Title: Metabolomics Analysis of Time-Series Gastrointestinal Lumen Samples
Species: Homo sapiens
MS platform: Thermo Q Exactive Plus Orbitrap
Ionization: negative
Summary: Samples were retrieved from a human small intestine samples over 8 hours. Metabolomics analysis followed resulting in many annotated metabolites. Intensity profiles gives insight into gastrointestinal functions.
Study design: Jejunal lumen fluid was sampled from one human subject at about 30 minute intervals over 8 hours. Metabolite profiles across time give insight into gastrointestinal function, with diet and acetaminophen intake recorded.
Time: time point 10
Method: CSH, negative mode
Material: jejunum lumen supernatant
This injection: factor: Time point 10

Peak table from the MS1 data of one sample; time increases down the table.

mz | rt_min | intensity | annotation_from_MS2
864.574 | 4.85 | 2.1e6 | PC 38:6, C46H80NO8P [M+CH3COO]-
141.015 | 4.86 | 8.4e6 |
505.373 | 4.87 | 1.1e7 |
367.243 | 4.87 | 7.5e6 |
463.326 | 4.87 | 2.9e6 |
750.527 | 4.87 | 2.0e6 | PC 30:0, C38H76NO8P [M+HCOO]-
212.129 | 4.87 | 1.6e6 |
172.956 | 4.89 | 5.5e6 |
154.946 | 4.89 | 4.0e6 |
377.271 | 4.89 | 8.0e6 |
232.923 | 4.89 | 1.6e6 |
506.376 | 4.90 | 4.0e6 |
331.266 | 4.90 | 2.6e6 |
491.358 | 4.94 | 3.1e6 |
212.132 | 4.96 | 1.5e6 |
790.559 | 4.97 | 2.0e6 |
840.574 | 5.01 | 7.3e6 |
212.132 | 5.02 | 1.5e6 |
212.128 | 5.04 | 1.3e6 |
749.532 | 5.08 | 6.3e7 |
816.574 | 5.08 | 6.8e6 | PC 34:2, C42H80NO8P [M+CH3COO]-
775.595 | 5.12 | 6.4e6 | C40H81N2O6P [M+CH3COO]-
212.130 | 5.12 | 1.7e6 |
141.015 | 5.13 | 7.2e6 |
212.019 | 5.13 | 1.4e6 |
367.357 | 5.14 | 5.5e7 |
212.086 | 5.14 | 1.9e6 |
463.345 | 5.15 | 2.2e6 |
449.359 | 5.15 | 1.3e6 |
212.017 | 5.16 | 1.6e6 |
212.083 | 5.21 | 2.3e6 |
154.946 | 5.25 | 1.8e6 |
172.956 | 5.26 | 2.5e6 |
212.130 | 5.26 | 1.6e6 |
842.589 | 5.27 | 3.8e6 |
367.243 | 5.29 | 2.2e6 |
505.374 | 5.41 | 9.9e6 |
141.015 | 5.41 | 8.2e6 |
463.327 | 5.41 | 1.9e6 |
491.358 | 5.43 | 3.3e6 |
509.375 | 5.51 | 6.9e6 |
473.398 | 5.52 | 6.9e7 | C31H53O3-
381.372 | 5.52 | 8.4e6 |
519.404 | 5.52 | 7.4e6 | C32H55O5-
212.131 | 5.53 | 1.7e6 |
818.590 | 5.57 | 1.4e7 |
141.015 | 5.57 | 8.4e6 |
804.574 | 5.57 | 1.5e6 |
212.014 | 5.61 | 1.3e6 |
367.243 | 5.65 | 2.2e6 |
844.605 | 5.67 | 1.5e6 | PC 36:2, C44H84NO8P [M+CH3COO]-
572.480 | 5.67 | 1.5e6 |
141.015 | 5.69 | 8.0e6 |
212.128 | 5.77 | 1.3e6 |
212.131 | 5.82 | 1.4e6 |
141.015 | 5.83 | 7.5e6 |
563.340 | 5.83 | 1.9e6 |
212.018 | 5.86 | 1.5e6 |
906.633 | 5.87 | 1.6e6 |
395.388 | 5.91 | 7.7e6 |
610.540 | 6.02 | 2.1e7 | Cer 35:1;O2, C35H69NO3 [M+CH3COO]-
586.495 | 6.02 | 1.4e7 |
141.015 | 6.02 | 8.8e6 |
596.524 | 6.02 | 7.5e6 | Cer 35:1;O2, C35H69NO3 [M+HCOO]-
613.514 | 6.02 | 2.7e6 |
550.518 | 6.02 | 2.1e6 |
212.019 | 6.04 | 1.4e6 |
212.131 | 6.06 | 1.5e6 |
141.015 | 6.21 | 7.7e6 |
212.133 | 6.22 | 1.3e6 |
212.015 | 6.27 | 1.4e6 |
718.538 | 6.29 | 4.9e6 |
141.015 | 6.31 | 8.5e6 |
719.541 | 6.31 | 2.1e6 |
212.130 | 6.31 | 1.6e6 |
546.544 | 6.36 | 1.7e6 |
141.015 | 6.37 | 8.4e6 |
141.015 | 6.39 | 8.6e6 |
212.020 | 6.48 | 1.3e6 |
141.015 | 6.49 | 8.6e6 |
212.017 | 6.51 | 1.5e6 |
677.534 | 6.52 | 6.0e6 |
653.490 | 6.52 | 3.0e6 |
663.519 | 6.52 | 1.3e6 |
141.015 | 6.53 | 9.0e6 |
212.128 | 6.56 | 1.3e6 |
212.131 | 6.59 | 1.5e6 |
141.015 | 6.62 | 8.9e6 |
127.000 | 6.62 | 1.3e6 |
212.019 | 6.68 | 1.4e6 |
141.015 | 6.69 | 9.6e6 |
212.015 | 6.70 | 1.3e6 |
212.020 | 6.72 | 1.3e6 |
141.015 | 6.78 | 9.7e6 |
212.017 | 6.78 | 1.5e6 |
212.129 | 6.82 | 1.5e6 |
141.015 | 6.84 | 1.0e7 |
127.000 | 6.84 | 1.3e6 |
529.461 | 6.86 | 3.0e7 | C35H61O3-
565.438 | 6.87 | 2.2e6 |
141.015 | 6.92 | 1.0e7 |
212.132 | 6.97 | 1.4e6 |
653.535 | 6.98 | 2.6e6 |
658.566 | 6.98 | 1.4e6 |
629.490 | 6.98 | 1.3e6 |
158.974 | 7.00 | 2.1e6 |
212.128 | 7.00 | 1.3e6 |
680.553 | 7.02 | 1.0e7 |
655.506 | 7.02 | 6.9e6 |
141.015 | 7.03 | 1.1e7 |
679.550 | 7.05 | 2.3e7 |
665.535 | 7.05 | 5.2e6 |
681.556 | 7.05 | 2.4e6 |
212.129 | 7.06 | 1.6e6 |
505.374 | 7.06 | 3.6e6 |
463.327 | 7.07 | 1.6e6 |
212.020 | 7.08 | 1.3e6 |
127.000 | 7.11 | 1.4e6 |
141.015 | 7.11 | 1.1e7 |
527.445 | 7.15 | 1.4e6 | C35H59O3-
212.130 | 7.17 | 1.4e6 |
141.015 | 7.19 | 1.1e7 |
127.000 | 7.20 | 1.4e6 |
212.017 | 7.21 | 1.5e6 |
127.000 | 7.22 | 1.4e6 |
141.015 | 7.27 | 1.2e7 |
212.064 | 7.34 | 2.4e6 |
127.000 | 7.36 | 1.5e6 |
141.015 | 7.37 | 1.2e7 |
212.132 | 7.40 | 1.5e6 |
141.015 | 7.41 | 1.1e7 |
127.000 | 7.42 | 1.6e6 |
141.015 | 7.44 | 1.3e7 |
141.015 | 7.49 | 1.4e7 |
141.015 | 7.53 | 1.3e7 |
141.015 | 7.56 | 1.3e7 |
212.130 | 7.58 | 1.5e6 |
127.000 | 7.59 | 1.7e6 |
141.015 | 7.63 | 1.4e7 |
127.000 | 7.64 | 1.7e6 |
141.015 | 7.74 | 1.6e7 |
127.000 | 7.74 | 1.9e6 |
212.129 | 7.76 | 1.6e6 |
141.015 | 7.76 | 1.4e7 |
141.015 | 7.80 | 1.5e7 |
212.133 | 7.82 | 1.3e6 |
127.000 | 7.84 | 1.9e6 |
141.015 | 7.84 | 1.6e7 |
212.017 | 7.85 | 1.5e6 |
127.000 | 7.89 | 1.9e6 |
141.015 | 7.91 | 1.6e7 |
212.017 | 8.03 | 1.5e6 |
127.000 | 8.06 | 2.1e6 |
212.132 | 8.06 | 1.5e6 |
141.015 | 8.12 | 1.7e7 |
212.133 | 8.12 | 1.3e6 |
141.015 | 8.17 | 1.8e7 |
141.015 | 8.20 | 1.9e7 |
683.582 | 8.21 | 9.9e6 |
659.537 | 8.21 | 3.4e6 |
669.566 | 8.21 | 2.2e6 |
212.130 | 8.22 | 1.5e6 |
141.015 | 8.30 | 1.9e7 |
212.019 | 8.30 | 1.5e6 |
127.000 | 8.35 | 2.4e6 |
141.015 | 8.37 | 1.8e7 |
212.065 | 8.39 | 2.7e6 |
127.000 | 8.41 | 2.6e6 |
141.015 | 8.41 | 2.0e7 |
212.131 | 8.42 | 1.5e6 |
141.015 | 8.49 | 2.0e7 |
141.015 | 8.55 | 2.1e7 |
141.015 | 8.63 | 2.1e7 |
141.015 | 8.68 | 2.2e7 |
127.000 | 8.68 | 2.9e6 |
141.015 | 8.73 | 2.1e7 |
141.015 | 8.81 | 2.2e7 |
212.018 | 8.86 | 1.5e6 |
212.015 | 8.89 | 1.4e6 |
141.015 | 8.91 | 2.3e7 |
141.015 | 8.96 | 2.2e7 |
127.000 | 8.98 | 2.9e6 |
141.015 | 9.02 | 2.3e7 |
127.000 | 9.02 | 3.2e6 |
212.019 | 9.06 | 1.4e6 |
141.015 | 9.09 | 2.3e7 |
141.015 | 9.14 | 2.6e7 |
212.131 | 9.17 | 1.5e6 |
212.015 | 9.20 | 1.5e6 |
141.015 | 9.21 | 2.4e7 |
141.015 | 9.32 | 2.6e7 |
127.000 | 9.32 | 3.5e6 |
212.018 | 9.41 | 1.5e6 |
141.015 | 9.46 | 2.5e7 |
127.000 | 9.46 | 3.4e6 |
212.128 | 9.46 | 1.3e6 |
141.015 | 9.50 | 2.6e7 |
141.015 | 9.54 | 2.4e7 |
212.131 | 9.54 | 1.5e6 |
212.129 | 9.61 | 1.5e6 |
